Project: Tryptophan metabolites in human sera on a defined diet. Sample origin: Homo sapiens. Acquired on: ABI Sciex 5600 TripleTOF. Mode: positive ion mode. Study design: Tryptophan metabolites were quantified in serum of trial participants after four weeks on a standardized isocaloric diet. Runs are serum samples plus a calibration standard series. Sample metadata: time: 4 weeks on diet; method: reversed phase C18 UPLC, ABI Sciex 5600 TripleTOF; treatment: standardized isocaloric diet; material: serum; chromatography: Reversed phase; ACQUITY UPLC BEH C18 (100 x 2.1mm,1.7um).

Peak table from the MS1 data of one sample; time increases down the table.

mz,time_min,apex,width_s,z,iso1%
489.411,14.61,4.9e2,28,1,45
369.237,14.61,3.4e2,21,-,-
319.260,14.61,3.4e2,14,-,-
255.258,14.61,3.2e2,14,-,-
469.420,14.61,3.2e2,14,-,-
465.337,14.61,3.0e2,21,-,-
307.299,14.61,2.6e2,16,-,-
371.144,14.61,2.5e2,14,-,-
356.228,14.61,2.4e2,14,-,-
436.391,14.61,2.4e2,14,-,-
361.313,14.61,1.9e2,23,-,-
443.358,14.61,1.8e2,14,-,-
309.239,14.61,1.5e2,30,-,-
464.428,14.61,9.7e1,21,-,-
239.262,14.64,6.4e2,16,-,-
250.205,14.64,5.2e2,9,-,-
237.209,14.64,4.9e2,14,-,-
354.233,14.64,4.6e2,18,-,-
301.246,14.64,2.7e2,14,-,-
236.191,14.64,2.5e2,39,-,-
243.237,14.64,1.8e2,16,-,-
251.226,14.64,1.8e2,18,-,-
466.013,14.64,1.8e2,23,-,-
354.292,14.68,6.4e2,9,-,-
449.414,14.68,5.9e2,44,-,-
431.330,14.68,5.6e2,18,2,45
342.318,14.68,4.0e2,25,2,43
468.363,14.68,3.4e2,16,-,-
399.312,14.68,3.1e2,21,-,-
420.341,14.68,3.0e2,16,-,-
487.385,14.68,2.9e2,11,-,-
389.311,14.68,2.6e2,11,-,-
419.300,14.68,2.4e2,14,-,-
443.383,14.68,2.3e2,16,-,-
341.342,14.68,2.2e2,16,-,-
339.384,14.68,2.2e2,14,-,-
221.175,14.68,2.0e2,23,-,-
363.295,14.68,2.0e2,39,-,-
414.823,14.68,1.9e2,23,-,-
220.135,14.68,1.9e2,46,-,-
491.364,14.68,1.8e2,11,-,-
408.192,14.68,1.5e2,11,-,-
385.222,14.68,1.4e2,21,-,-
187.167,14.68,1.3e2,12,-,-
295.259,14.68,1.0e2,37,-,-
371.205,14.68,9.0e1,16,-,-
463.353,14.68,7.2e1,16,-,-
52.021,14.72,4.5e2,14,-,-
55.044,14.72,3.8e2,14,-,-
409.335,14.72,3.2e2,23,-,-
465.369,14.72,1.9e2,11,-,-
486.377,14.72,1.8e2,11,-,-
437.330,14.72,1.3e2,44,-,-
359.335,14.76,3.8e2,25,-,-
135.129,14.76,3.3e2,12,-,-
407.328,14.76,2.9e2,23,-,-
165.143,14.76,2.4e2,14,-,-
481.291,14.76,2.1e2,30,-,-
417.347,14.76,1.3e2,18,-,-
477.451,14.76,9.5e1,12,-,-
347.298,14.80,4.2e2,12,-,-
409.814,14.80,2.1e2,21,-,-
451.338,14.80,2.0e2,21,3,63
311.216,14.80,2.0e2,21,-,-
220.202,14.80,1.6e2,76,-,-
403.313,14.80,1.5e2,25,-,-
381.309,14.80,1.3e2,16,-,-
429.357,14.80,1.2e2,21,-,-
126.972,14.80,1.2e2,32,-,-
164.160,14.80,1.1e2,18,-,-
228.220,14.84,5.9e2,9,-,-
463.394,14.84,4.3e2,30,-,-
459.304,14.84,3.8e2,41,-,-
266.201,14.84,3.4e2,18,-,-
365.309,14.84,3.1e2,18,-,-
387.295,14.84,3.0e2,16,-,-
441.292,14.84,2.5e2,39,-,-
273.287,14.84,1.4e2,16,-,-
403.404,14.84,1.1e2,11,-,-
363.364,14.84,1.1e2,9,-,-
343.168,14.84,9.8e1,14,-,-
422.812,14.87,6.5e2,57,-,-
493.394,14.87,4.8e2,23,2,47
121.112,14.87,4.0e2,9,-,-
95.093,14.87,3.7e2,25,-,-
371.359,14.87,2.5e2,25,-,-
192.155,14.87,2.2e2,21,-,-
385.303,14.87,1.9e2,18,-,-
482.904,14.87,1.9e2,9,-,-
490.918,14.87,1.2e2,16,-,-
137.145,14.87,1.0e2,25,-,-
105.078,14.87,9.7e1,16,-,-
395.147,14.91,3.6e2,9,-,-
450.415,14.91,1.7e2,39,-,-
437.387,14.91,1.7e2,41,-,-
499.434,14.91,1.4e2,18,-,-
404.368,14.91,1.3e2,21,-,-
351.336,14.91,1.1e2,11,-,-
187.078,14.91,8.3e1,55,-,-
283.255,14.95,4.6e2,9,-,-
485.364,14.95,3.6e2,21,3,47
327.287,14.95,2.2e2,14,-,-
498.386,14.95,2.1e2,21,-,-
130.061,14.95,1.3e2,143,-,-
90.514,14.95,7.6e1,18,-,-
330.301,14.99,6.3e2,7,-,-
296.292,14.99,5.1e2,11,-,-
278.276,14.99,5.0e2,14,-,-
471.379,14.99,4.0e2,21,2,38
67.058,14.99,3.5e2,14,-,-
479.893,14.99,3.4e2,21,2,73
93.077,14.99,3.3e2,14,-,-
420.283,14.99,3.2e2,39,-,-
461.415,14.99,3.1e2,11,-,-
351.170,14.99,3.0e2,9,-,-
324.325,14.99,2.9e2,18,-,-
111.090,14.99,2.9e2,11,-,-
137.108,14.99,2.7e2,9,-,-
147.130,14.99,2.1e2,9,-,-
315.287,14.99,1.4e2,18,-,-
355.151,14.99,1.0e2,30,-,-
425.832,15.03,1.3e2,23,-,-
483.709,15.03,1.3e2,25,-,-
341.309,15.03,1.1e2,34,-,-
188.073,15.03,9.1e1,170,-,-
94.073,15.03,7.5e1,37,-,-
84.966,15.03,6.1e1,23,-,-
487.389,15.07,3.3e2,21,-,-
423.396,15.07,2.6e2,21,-,-
351.344,15.07,1.5e2,16,-,-
495.456,15.07,1.5e2,18,-,-
448.438,15.07,1.5e2,46,-,-
443.381,15.07,1.4e2,12,-,-
468.900,15.07,8.8e1,14,-,-
185.134,15.10,5.7e2,14,-,-
139.124,15.10,4.0e2,14,-,-
121.112,15.10,3.6e2,14,-,-
123.127,15.10,2.7e2,34,-,-
359.353,15.10,1.4e2,14,-,-
397.801,15.10,1.3e2,21,-,-
484.382,15.10,1.2e2,41,-,-
358.347,15.10,1.0e2,53,-,-
410.810,15.14,6.2e2,48,1,30
460.356,15.14,6.1e2,16,2,58
423.316,15.14,3.3e2,11,2,71
461.378,15.14,3.3e2,32,-,-
417.383,15.14,2.5e2,23,-,-
449.364,15.14,2.3e2,14,-,-
435.396,15.14,2.2e2,41,-,-
470.685,15.14,2.2e2,16,3,102
361.209,15.14,2.0e2,53,-,-
456.009,15.14,2.0e2,14,-,-
395.372,15.14,2.0e2,30,-,-
403.320,15.14,1.9e2,21,-,-
457.877,15.14,1.8e2,14,2,89
375.295,15.14,1.6e2,18,-,-
477.413,15.14,1.5e2,23,-,-
217.206,15.14,1.5e2,21,-,-
419.800,15.14,1.4e2,25,-,-
279.125,15.14,1.3e2,23,-,-
283.206,15.14,1.3e2,9,-,-
343.233,15.14,1.2e2,23,-,-
356.836,15.14,1.1e2,18,-,-
336.819,15.14,1.1e2,28,-,-
242.308,15.14,9.4e1,18,-,-
473.411,15.18,2.0e2,18,-,-
416.834,15.18,1.3e2,71,-,-
377.306,15.18,1.3e2,21,-,-
351.287,15.18,8.5e1,14,-,-
378.869,15.18,8.4e1,18,-,-
310.276,15.18,7.8e1,16,-,-
441.337,15.22,3.1e2,9,-,-
419.325,15.22,2.6e2,7,-,-
463.358,15.22,1.5e2,18,-,-
402.342,15.22,1.4e2,16,-,-
119.096,15.26,4.6e2,9,-,-
254.274,15.26,3.9e2,7,-,-
296.289,15.26,1.5e2,16,-,-
386.378,15.26,1.3e2,23,-,-
417.339,15.26,1.1e2,32,-,-
321.275,15.30,5.2e2,30,-,-
227.223,15.30,3.3e2,11,-,-
229.167,15.30,3.0e2,18,-,-
209.212,15.30,2.7e2,7,-,-
429.388,15.30,1.8e2,16,-,-
467.375,15.30,1.2e2,18,-,-
406.384,15.30,1.2e2,18,-,-
275.302,15.30,1.2e2,14,-,-
377.284,15.30,6.6e1,16,-,-
324.326,15.33,5.0e2,9,-,-
293.316,15.33,4.0e2,16,-,-
438.340,15.33,2.8e2,12,-,-
346.310,15.33,2.8e2,9,-,-
365.308,15.33,2.7e2,9,-,-
487.395,15.33,2.4e2,12,-,-
249.211,15.33,1.9e2,18,-,-
332.329,15.33,1.8e2,14,-,-
379.363,15.33,1.2e2,37,-,-
261.156,15.33,1.0e2,23,-,-
213.133,15.33,1.0e2,46,-,-
439.396,15.33,8.7e1,23,-,-
407.894,15.33,8.2e1,32,-,-
143.972,15.33,7.7e1,55,-,-
92.044,15.33,7.0e1,18,-,-
257.271,15.33,6.7e1,12,-,-
147.129,15.33,5.7e1,18,-,-
197.173,15.33,5.2e1,18,-,-
331.300,15.37,5.1e2,9,-,-
350.314,15.37,4.9e2,7,-,-
389.310,15.37,4.7e2,18,-,-
205.179,15.37,2.4e2,18,-,-
405.419,15.37,2.3e2,23,-,-
471.451,15.37,1.8e2,16,-,-
459.360,15.37,1.6e2,9,-,-
95.093,15.41,4.3e2,12,-,-
141.104,15.41,3.5e2,12,-,-
111.126,15.41,2.7e2,16,-,-
221.176,15.41,2.4e2,11,-,-
343.269,15.41,8.6e1,14,-,-
175.164,15.41,6.7e1,23,-,-
469.383,15.45,4.1e2,32,-,-
341.342,15.45,1.4e2,14,-,-
229.239,15.45,1.2e2,11,-,-
432.314,15.45,9.6e1,16,-,-
215.150,15.45,7.6e1,14,-,-
327.114,15.45,5.3e1,18,-,-
254.276,15.49,2.8e2,11,-,-
380.291,15.49,1.1e2,18,-,-
187.166,15.49,1.1e2,16,-,-
167.122,15.49,8.5e1,18,-,-
51.013,15.49,6.1e1,32,-,-
277.246,15.53,3.8e2,11,1,25
326.346,15.53,3.3e2,9,-,-
283.207,15.53,3.1e2,18,-,-
236.191,15.53,2.6e2,21,-,-
239.262,15.53,2.5e2,11,-,-
205.107,15.53,2.4e2,32,-,-
289.224,15.53,2.3e2,14,-,-
443.388,15.53,2.0e2,14,-,-
282.282,15.53,1.9e2,46,-,-
389.385,15.53,1.7e2,23,-,-
280.266,15.53,1.7e2,25,-,-
372.358,15.53,1.5e2,39,-,-
359.340,15.53,1.3e2,21,-,-
433.381,15.53,1.2e2,44,-,-
257.201,15.53,1.2e2,69,-,-
280.194,15.53,1.1e2,18,-,-
281.237,15.53,1.1e2,12,-,-
245.251,15.53,9.6e1,25,-,-
234.115,15.53,9.3e1,41,-,-
115.973,15.53,8.7e1,41,-,-
67.033,15.56,6.3e2,30,-,-
399.317,15.56,6.2e2,9,1,31
489.412,15.56,5.1e2,18,-,-
327.263,15.56,4.7e2,21,-,-
341.304,15.56,3.3e2,11,-,-
435.322,15.56,3.3e2,18,-,-
54.035,15.56,2.0e2,18,-,-
395.321,15.56,1.8e2,18,-,-
371.270,15.56,1.5e2,16,-,-
395.408,15.56,7.6e1,9,-,-
385.336,15.60,6.6e2,21,-,-
339.222,15.60,5.4e2,16,1,28
441.349,15.60,4.6e2,83,1,37
468.443,15.60,4.4e2,11,-,-
415.321,15.60,3.8e2,51,-,-
228.224,15.60,3.7e2,18,-,-
447.434,15.60,3.7e2,156,-,-
471.399,15.60,3.1e2,18,-,-
495.448,15.60,3.1e2,7,-,-
395.258,15.60,2.5e2,16,-,-
452.427,15.60,2.1e2,18,-,-
431.435,15.60,2.0e2,41,-,-
361.314,15.60,2.0e2,34,-,-
354.225,15.60,1.5e2,18,-,-
467.357,15.60,1.5e2,14,-,-
394.344,15.60,1.2e2,41,-,-
408.396,15.60,1.1e2,16,-,-
404.370,15.60,1.0e2,16,-,-
225.208,15.60,8.8e1,21,-,-
299.254,15.60,8.8e1,16,-,-
159.153,15.60,6.0e1,18,-,-
339.220,15.64,4.4e2,23,1,35
199.225,15.64,3.1e2,18,-,-
321.246,15.64,2.8e2,21,-,-
223.228,15.64,2.3e2,11,-,-
366.305,15.64,2.3e2,23,-,-
264.450,15.64,1.4e2,14,-,-
205.216,15.64,1.3e2,28,-,-
81.076,15.64,1.1e2,18,-,-
144.120,15.64,1.1e2,14,-,-
97.072,15.64,1.0e2,18,-,-
97.108,15.64,8.7e1,18,-,-
193.141,15.64,6.9e1,25,-,-
157.137,15.68,6.4e2,16,-,-
181.176,15.68,6.1e2,16,-,-
305.278,15.68,6.0e2,18,1,29
167.159,15.68,5.4e2,16,-,-
195.194,15.68,5.3e2,18,1,21
153.142,15.68,5.1e2,18,-,-
331.299,15.68,5.0e2,9,-,-
143.120,15.68,5.0e2,16,-,-
209.212,15.68,4.9e2,18,1,19
241.241,15.68,4.6e2,16,-,-
293.172,15.68,4.4e2,11,-,-
163.164,15.68,4.0e2,18,-,-
177.181,15.68,3.8e2,16,1,20
389.311,15.68,3.7e2,11,-,-
149.146,15.68,3.5e2,16,-,-
191.198,15.68,3.5e2,18,-,-
129.102,15.68,3.5e2,11,-,-
324.325,15.68,3.1e2,14,-,-
139.124,15.68,3.0e2,18,-,-
299.172,15.68,2.9e2,14,-,-
113.142,15.68,2.7e2,18,-,-
141.177,15.68,2.6e2,16,-,-
135.129,15.68,2.5e2,21,-,-
127.159,15.68,2.3e2,16,-,-
125.106,15.68,2.3e2,18,-,-
282.402,15.68,2.3e2,14,-,-
299.290,15.68,2.2e2,16,-,-
405.379,15.68,2.0e2,21,-,-
155.194,15.68,1.9e2,16,-,-
165.179,15.68,1.9e2,14,-,-
137.145,15.68,1.8e2,16,-,-
151.162,15.68,1.7e2,14,-,-
300.178,15.68,1.7e2,41,-,-
115.085,15.68,1.7e2,18,-,-
85.107,15.68,1.7e2,14,-,-
99.125,15.68,1.5e2,18,-,-
121.112,15.68,1.5e2,18,-,-
223.265,15.68,1.4e2,16,-,-
169.211,15.68,1.2e2,16,-,-
298.313,15.68,1.1e2,21,-,-
125.143,15.68,8.5e1,23,-,-
326.342,15.72,6.1e2,9,-,-
349.322,15.72,4.1e2,14,-,-
308.328,15.72,3.5e2,16,-,-
199.114,15.72,1.0e2,87,-,-
339.381,15.72,9.5e1,28,-,-
107.094,15.72,7.3e1,18,-,-
345.278,15.72,7.3e1,16,-,-
207.195,15.72,7.1e1,41,-,-
487.354,15.76,3.6e2,23,-,-
423.394,15.76,2.8e2,12,-,-
393.376,15.76,1.6e2,149,-,-
427.292,15.76,1.2e2,16,-,-
441.288,15.76,1.0e2,18,-,-
416.407,15.76,9.7e1,12,-,-
336.167,15.76,8.2e1,32,-,-
319.260,15.76,7.4e1,16,-,-
376.362,15.79,5.5e2,9,1,35
433.418,15.79,5.3e2,14,1,32
393.132,15.79,2.5e2,9,-,-
311.292,15.79,1.6e2,37,-,-
383.363,15.79,1.0e2,28,-,-
255.259,15.79,9.5e1,53,-,-
293.240,15.79,8.6e1,28,-,-
465.412,15.83,4.3e2,25,-,-
451.430,15.83,4.3e2,11,-,-
373.312,15.83,1.2e2,18,-,-
297.272,15.87,4.7e2,14,-,-
341.304,15.87,4.2e2,9,-,-
297.311,15.87,2.0e2,46,-,-
489.377,15.87,1.7e2,21,-,-
143.972,15.87,9.1e1,46,-,-
397.379,15.91,4.7e2,106,-,-
425.326,15.91,4.2e2,21,-,-
479.386,15.91,2.9e2,9,-,-
364.350,15.91,2.8e2,37,-,-
343.230,15.91,2.2e2,16,-,-
402.814,15.91,2.0e2,11,-,-
235.229,15.91,1.9e2,9,-,-
337.272,15.91,1.8e2,37,-,-
361.207,15.91,1.7e2,48,-,-
464.433,15.91,1.5e2,25,-,-
421.375,15.91,1.5e2,25,-,-
234.115,15.91,1.4e2,28,-,-
372.359,15.91,1.3e2,37,-,-
251.153,15.91,1.2e2,25,-,-
185.133,15.91,1.1e2,32,-,-
239.114,15.91,1.1e2,46,-,-
197.173,15.91,8.6e1,23,-,-
193.177,15.91,8.1e1,16,-,-
327.114,15.91,7.4e1,21,-,-
225.207,15.91,5.5e1,28,-,-
383.341,15.95,3.0e2,23,-,-
342.317,15.95,2.8e2,34,2,54
467.429,15.95,2.0e2,37,-,-
445.379,15.95,1.8e2,30,-,-
358.340,15.95,1.2e2,23,-,-
151.124,15.95,9.4e1,14,-,-
282.307,15.95,8.9e1,34,-,-
74.065,15.95,7.8e1,32,-,-
90.514,15.95,6.8e1,41,-,-
155.121,15.95,6.4e1,32,-,-
425.420,15.95,5.1e1,11,-,-
455.382,15.99,2.0e2,14,-,-
279.124,15.99,1.3e2,103,-,-
242.309,15.99,1.2e2,64,-,-
